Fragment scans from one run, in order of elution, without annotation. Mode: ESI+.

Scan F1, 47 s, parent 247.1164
187.1053	4
191.9422	6
194.9065	8
200.9523	4
203.9135	12
208.9400	6
209.9404	4
211.9877	1
212.0252	4
215.2134	2
221.9243	7
226.9510	7
228.0416	5
229.1190	2
229.9601	4
230.9271	3
239.9390	5
247.1150	100

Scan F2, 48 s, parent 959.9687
687.8970	1
804.7427	3
832.5493	2
839.6555	3
846.6223	7
880.9565	5
909.1759	1
909.3915	2
915.1241	5
945.0438	3
951.8506	5
957.9833	8
959.9675	100

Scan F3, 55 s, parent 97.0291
78.9996	30
79.0217	100

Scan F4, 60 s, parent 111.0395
74.9767	74
79.0176	74
87.0031	57
88.0214	76
97.0321	100
99.0053	63
100.0370	16

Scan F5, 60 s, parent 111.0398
79.0177	61
87.0181	34
88.0211	100
88.0991	11
97.0307	78
99.0159	32

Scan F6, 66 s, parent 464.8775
315.8564	22
349.8187	21
350.8818	23
356.8190	22
366.8691	20
368.8877	59
374.8205	40
392.8316	30
393.8393	21
410.8544	57
428.8465	33
429.8551	25
430.8671	24
440.2985	23
446.8694	55
447.8685	21
448.8549	22
464.8830	100

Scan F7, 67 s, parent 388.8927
184.9443	35
282.8826	31
290.8976	29
292.9030	27
299.8902	31
306.9030	31
314.8615	25
318.8446	32
335.8590	38
336.8702	41
350.8740	28
354.8829	100
359.2868	24
360.3621	27
370.8778	36
373.1199	27
379.7917	27
386.8984	31

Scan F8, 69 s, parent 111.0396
74.9750	30
79.0167	9
87.0030	32
88.0234	100
90.1256	9
91.0283	32
97.0283	23
108.0078	14

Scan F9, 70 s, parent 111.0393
74.9752	20
79.0181	27
87.0056	85
88.0214	100
97.0284	8

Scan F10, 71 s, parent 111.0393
90.5263	100
98.5117	22
104.6407	8

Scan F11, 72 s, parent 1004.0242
84.0798	8
322.9339	4
489.8943	6
687.6509	6
918.6119	5
922.0237	6
943.9923	100
944.9867	20
945.1470	4
945.9955	9

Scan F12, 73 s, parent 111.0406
88.0225	75
97.0286	71
100.0365	100
111.0391	24

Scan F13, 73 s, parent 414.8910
269.9150	25
290.8363	24
314.8447	36
332.8649	28
336.8563	24
350.8765	32
368.8761	100
369.8837	24
377.3714	25
378.8629	49
388.8680	38
396.8856	24
397.8305	33
397.8896	23
398.8418	26
399.0860	28
406.3518	23
406.8726	28

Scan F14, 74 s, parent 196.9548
116.0012	42
123.0885	18
156.9707	49
159.9677	8
163.9615	100
174.9738	53
174.9921	51
176.0335	59
176.9770	53
177.9831	31
178.9878	66
184.9600	88

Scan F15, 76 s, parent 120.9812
84.9597	100
102.0132	4
102.9695	35
120.9799	33

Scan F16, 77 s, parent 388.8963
269.9214	23
275.8644	21
308.9120	27
316.8534	37
318.9041	22
332.8614	42
334.8541	36
352.8848	51
354.8872	64
359.2486	23
361.2812	25
368.8856	26
369.2215	24
370.8766	42
371.8799	29
376.3726	25
386.8798	32
388.8935	100

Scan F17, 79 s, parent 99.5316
79.0188	41
88.0229	100
97.0285	58

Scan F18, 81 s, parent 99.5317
79.0175	44
87.0011	24
88.0238	100
97.0287	52

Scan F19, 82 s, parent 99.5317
88.0234	100
88.1025	5
97.0274	83

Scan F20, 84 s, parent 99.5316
79.0164	21
80.9939	21
88.0227	100
91.0277	33
97.0288	60

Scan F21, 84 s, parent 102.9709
79.0196	5
84.9617	100
84.9962	6
88.0245	36
97.0276	30
102.9727	33

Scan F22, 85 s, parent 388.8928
261.8830	31
292.8427	34
292.8994	37
297.8982	28
316.8453	52
328.9237	35
334.8526	32
338.8913	57
346.3429	33
350.8755	96
352.8792	43
370.8875	65
372.8368	33
372.8880	48
378.9286	41
380.8652	29
381.8642	45
388.8944	100

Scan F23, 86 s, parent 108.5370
82.2470	9
83.4339	16
89.5025	57
90.5267	29
98.5154	100

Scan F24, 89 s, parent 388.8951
206.8821	17
240.8755	18
254.8667	16
270.8843	16
274.8483	17
275.8698	17
294.1094	15
299.0821	19
316.8495	18
321.8852	16
335.8565	15
336.8756	22
352.8773	33
354.8844	15
366.8799	14
368.8848	29
370.8820	27
388.8958	100

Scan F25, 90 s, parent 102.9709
81.5227	12
84.9598	100
88.0206	11
101.4450	5
102.9719	36

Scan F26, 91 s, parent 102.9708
79.0177	14
84.9593	100
102.9733	45

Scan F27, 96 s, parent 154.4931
112.0380	33
118.9446	57
136.9562	100
141.1207	19
142.9806	61

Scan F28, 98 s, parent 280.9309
157.9272	38
175.9360	38
193.9464	42
194.9419	30
215.9708	36
221.9333	34
223.9298	30
230.9283	59
241.9337	62
249.9369	42
251.9134	38
256.9718	32
260.9136	90
263.9080	100
269.9165	59
271.9272	40
276.9150	35
278.9434	37

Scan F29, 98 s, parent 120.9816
79.0195	7
84.9599	100
102.9702	61
103.9738	4
120.9815	41

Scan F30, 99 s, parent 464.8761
223.0638	25
314.8595	22
316.8469	31
324.3433	25
324.8551	36
332.8644	36
356.8163	38
357.8032	25
360.8718	24
369.1911	24
369.8813	40
374.8223	55
385.8483	23
410.8394	68
428.8487	60
446.8571	57
447.8755	34
464.8737	100

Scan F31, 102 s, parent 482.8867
312.8757	18
314.8497	24
332.8731	35
357.8085	20
360.3722	21
374.8149	20
410.8477	25
428.1804	26
428.8447	22
428.9161	20
430.8502	29
433.1515	23
446.8673	29
447.8548	30
462.8309	20
463.8502	31
464.8682	100
466.8685	25

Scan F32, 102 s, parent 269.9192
101.0645	14
103.0340	12
151.0932	9
170.9369	11
176.8973	16
198.9237	10
206.9743	10
216.9402	22
222.8602	8
224.8948	16
234.9206	6
234.9522	100
235.9533	14
239.9376	13
250.9426	16
252.9612	18
253.9609	10
268.1304	9

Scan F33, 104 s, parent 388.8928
194.9074	30
296.8501	35
302.8725	32
310.9233	31
316.8513	54
334.8567	35
336.8836	31
347.8546	30
349.2113	28
354.8840	33
359.8845	28
368.8772	73
370.8922	100
371.8860	51
372.8967	38
375.8546	28
386.8829	28
388.8911	89

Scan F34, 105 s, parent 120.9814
84.9599	100
98.0230	4
102.9699	83
120.9819	40

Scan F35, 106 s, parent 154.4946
110.0287	88
115.9698	97
125.9865	100
134.9774	90

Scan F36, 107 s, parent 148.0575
84.9581	7
88.9536	8
97.9574	9
104.0305	9
115.9665	12
117.0398	16
120.9777	7
126.9608	7
135.9740	7
138.9941	12
139.0511	100
145.9756	10
148.0573	22

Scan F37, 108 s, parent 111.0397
74.9752	28
77.9990	21
79.0190	57
88.0232	100
91.0304	38
97.0309	30

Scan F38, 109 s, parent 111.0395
81.9363	69
87.0038	100
89.9325	64
97.0268	61
99.0145	61
100.1159	13

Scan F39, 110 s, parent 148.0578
84.9573	4
106.0084	16
126.0451	23
129.0249	33
130.0124	31
130.9647	5
139.0486	22
142.9872	17
148.0568	100

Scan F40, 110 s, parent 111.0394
87.0045	71
88.0215	98
88.6619	5
88.8025	5
90.5283	74
97.0303	54
98.5147	100
99.3277	5
99.5268	29
108.5344	20

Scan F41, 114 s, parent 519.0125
238.9630	17
301.8966	17
331.8174	18
348.8497	18
366.4005	19
385.3046	20
431.4263	17
439.1461	17
450.4550	17
454.9272	16
472.7903	21
475.7935	21
480.7954	19
482.2985	20
498.5017	50
501.8056	16
507.4981	100
516.5150	43

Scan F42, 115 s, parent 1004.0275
509.9028	11
528.9188	8
611.6610	4
821.7298	9
836.5418	13
890.6400	7
922.0184	6
922.1845	8
926.5699	5
930.2688	7
941.0903	5
943.9988	100
944.1743	10
944.9800	11
945.4426	6

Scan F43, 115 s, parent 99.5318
78.9987	25
79.0180	100
81.0168	32
88.0215	32
96.0093	49
97.0289	94

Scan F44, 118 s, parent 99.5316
79.0187	100
88.0222	23
97.0291	51

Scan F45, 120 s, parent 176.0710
100.9906	3
124.9701	3
125.0005	2
132.0210	3
132.0462	8
138.9648	10
141.0523	3
142.9852	4
144.0539	6
146.0663	3
153.0549	4
154.0562	23
156.0379	3
156.9689	8
157.9742	2
158.9703	4
162.9780	4
176.0695	100

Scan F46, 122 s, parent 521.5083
203.1019	26
237.9422	26
319.9377	27
320.9102	35
321.8075	38
331.3460	40
342.8734	31
397.8267	36
402.9586	29
408.4749	28
426.8453	30
451.4893	30
465.3233	39
480.4833	31
490.0787	44
498.4878	100
502.3106	35
507.5117	90

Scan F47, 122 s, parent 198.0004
95.0850	6
142.9605	26
154.0477	5
154.1220	23
154.1451	10
174.9682	46
174.9863	54
176.0183	31
181.1200	17
192.9862	49
194.9933	8
195.8988	19
198.0014	100

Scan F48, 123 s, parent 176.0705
120.9492	2
139.9041	2
139.9626	3
141.9334	7
145.0463	3
151.9802	5
154.0562	4
156.9666	14
157.9634	4
158.9345	4
158.9736	13
159.0006	2
173.0898	2
176.0719	100

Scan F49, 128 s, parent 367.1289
189.0454	5
207.0532	6
233.0707	12
251.0807	11
277.0938	15
321.1214	100
322.1252	11

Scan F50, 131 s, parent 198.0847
93.0683	3
101.0590	2
117.0905	3
145.0179	2
154.0603	6
156.9722	2
163.0357	2
174.9846	11
175.0359	7
175.9750	2
176.0694	11
176.9798	3
179.0032	2
181.9827	3
183.1187	3
185.9587	3
192.9911	2
198.0829	100

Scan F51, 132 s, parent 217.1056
105.0347	8
153.0180	5
159.0528	4
188.9776	6
198.9544	6
207.9788	2
209.1015	2
210.8837	11
217.1031	100

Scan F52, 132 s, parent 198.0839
125.0621	2
138.9651	2
140.9703	2
148.9950	2
154.0580	11
156.9758	4
174.9851	7
175.0236	2
175.9884	2
176.0670	19
176.9807	5
177.0702	2
178.9875	2
180.0958	1
181.1201	2
194.0433	2
195.9080	3
198.0836	100

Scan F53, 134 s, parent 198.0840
110.0301	7
117.0411	6
125.0610	5
132.0444	5
137.9449	5
138.9626	5
141.0518	4
154.0564	5
156.9704	8
159.0532	6
167.0623	4
169.1369	5
174.9825	15
175.9860	4
176.0706	22
179.9937	6
189.9642	6
198.0840	100

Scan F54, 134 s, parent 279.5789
176.0215	20
179.0242	26
185.0807	77
186.1025	19
189.0070	19
194.9126	42
203.9157	24
224.8928	32
251.0719	22
251.9178	34
259.0645	100
261.9128	19
263.9027	22
268.0677	79
269.0657	19
269.9177	19
270.0760	19
277.0750	43

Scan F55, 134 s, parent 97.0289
97.0078	100
97.0426	19
97.0864	22
97.1307	8

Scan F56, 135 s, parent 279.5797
170.0593	15
176.8963	13
185.0848	41
186.0964	14
201.0027	24
211.0353	13
229.0575	23
230.9332	15
254.9320	12
255.0371	13
259.0658	58
260.0639	14
261.0576	14
268.0711	100
268.9464	18
269.1895	12
269.9215	14
277.0821	13

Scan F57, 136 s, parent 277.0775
168.0836	13
194.9091	15
198.9975	13
216.9386	18
220.0498	15
234.9514	25
237.0255	12
248.9399	32
249.1090	27
252.9621	25
257.2386	13
258.9276	15
259.0655	23
260.9094	34
266.9502	27
268.0691	100
273.1024	13
277.0747	24

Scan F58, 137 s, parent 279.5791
115.0380	6
153.0529	12
158.9957	8
170.0545	9
183.0715	7
185.0833	35
186.0859	11
214.0455	7
223.0544	12
232.0582	20
237.0276	7
243.0234	8
251.0754	12
259.0668	35
260.0596	5
268.0703	100
269.0742	5
277.0732	44

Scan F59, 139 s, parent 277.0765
102.9705	28
116.9810	29
128.9891	33
192.9822	33
195.9382	31
221.9331	36
224.8927	81
231.8862	28
234.9517	47
248.8360	25
248.9353	53
251.0811	25
258.0411	29
259.0711	37
260.9067	35
260.9316	46
266.9521	78
269.9149	100

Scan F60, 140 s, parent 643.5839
183.0789	100
184.0760	21
185.0759	11
281.0955	9
292.9323	17
362.9006	14
392.4218	17
433.0597	10
469.3244	15
478.9848	9
484.8141	9
487.8208	11
511.0924	13
553.1268	13
577.7716	10
615.2637	12
616.7917	14
641.2028	9

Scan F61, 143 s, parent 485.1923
283.8980	10
293.9009	9
296.8406	12
306.1111	9
314.8568	21
351.1308	11
368.1672	9
392.8381	9
395.1555	20
397.4637	9
424.9303	9
428.8520	31
439.1928	100
440.1859	14
459.8278	9
464.8695	22
482.1903	9
482.8972	20

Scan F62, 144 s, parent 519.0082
195.0973	10
315.9743	16
321.9270	11
342.3775	14
353.8324	12
384.7875	9
408.1568	9
418.2335	11
420.8584	9
451.4794	10
482.8431	12
498.4872	31
498.6731	12
498.8249	9
499.0095	9
499.5211	10
507.4981	100
508.0006	9

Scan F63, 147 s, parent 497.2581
130.1615	23
206.9817	15
229.8751	17
230.9323	13
234.9620	14
263.0132	15
332.8487	13
388.8964	20
398.8629	18
400.4808	22
406.8278	14
415.0492	17
432.8221	18
444.3290	16
449.8410	16
451.8314	21
494.9878	16
497.2557	100

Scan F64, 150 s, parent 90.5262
79.0177	18
88.0240	100

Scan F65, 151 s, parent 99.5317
79.0187	42
88.0229	87
97.0290	100

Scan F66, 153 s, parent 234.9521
180.9233	7
198.9321	18
202.9489	11
208.9222	9
216.1215	8
216.9377	26
217.0826	7
217.9356	11
219.2202	1
225.0561	12
233.0986	4
234.9520	100

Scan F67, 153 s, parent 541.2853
296.0648	5
323.1501	5
324.8540	5
359.8734	5
405.8369	4
431.0126	4
454.9366	6
468.8373	5
479.2508	12
498.4929	7
499.0011	5
499.7707	6
506.8156	6
507.5131	14
508.0053	7
513.7367	5
539.1859	8
541.2847	100

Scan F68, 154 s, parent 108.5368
83.4718	6
89.9631	100
98.5219	18

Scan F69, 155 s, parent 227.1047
139.0523	2
161.0650	5
163.0281	1
174.0722	1
183.0775	8
189.0441	2
196.0817	1
205.0900	15
206.0899	1
207.0551	4
225.0649	1
227.1045	100

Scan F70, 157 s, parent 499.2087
268.9227	11
281.0848	13
346.1547	14
365.8439	13
392.8198	14
426.0923	11
428.8152	12
430.8414	11
432.2998	12
443.9498	15
451.4834	12
453.2002	100
454.2276	14
455.1211	12
462.8326	11
465.4803	11
479.1217	14
484.1339	11

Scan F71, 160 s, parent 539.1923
233.0716	14
251.0821	10
291.8976	8
298.9788	8
303.1069	8
394.8086	8
401.8315	9
410.8509	8
414.4600	8
437.1879	8
464.8779	8
488.8232	9
497.2307	9
498.4904	17
507.4998	24
507.9956	10
526.9917	9
539.1868	100

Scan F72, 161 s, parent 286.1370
156.0093	16
157.0198	9
196.0174	7
197.0636	9
201.0052	10
211.7740	8
212.9181	8
213.1142	8
216.8923	8
219.0546	9
220.0958	9
264.0518	10
264.1248	19
266.9010	8
267.9144	9
275.0841	7
284.0962	13
286.1353	100

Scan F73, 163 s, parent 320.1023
116.9858	12
158.9963	26
159.0848	10
167.0688	27
168.0755	9
183.0663	9
187.0747	13
199.0762	10
202.0466	10
220.1018	11
232.9354	15
243.0178	14
245.0762	11
249.1101	25
273.1542	9
293.1151	9
301.9103	12
320.1029	100

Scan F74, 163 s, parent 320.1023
98.9753	6
158.9919	6
159.0806	6
161.0237	5
167.0717	17
177.0121	8
181.0834	12
190.0501	5
198.0561	5
221.0807	9
249.1132	30
271.0472	6
280.8919	5
290.0906	6
299.9061	6
300.9188	6
311.1005	10
320.1016	100

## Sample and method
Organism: Homo sapiens
MS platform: maXis
Run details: material: facial skin swab; method: C18 reverse phase, ESI positive, maXis; clinical group: healthy; extract: ethanol-water 1:1
Title: Shiseido skin samples
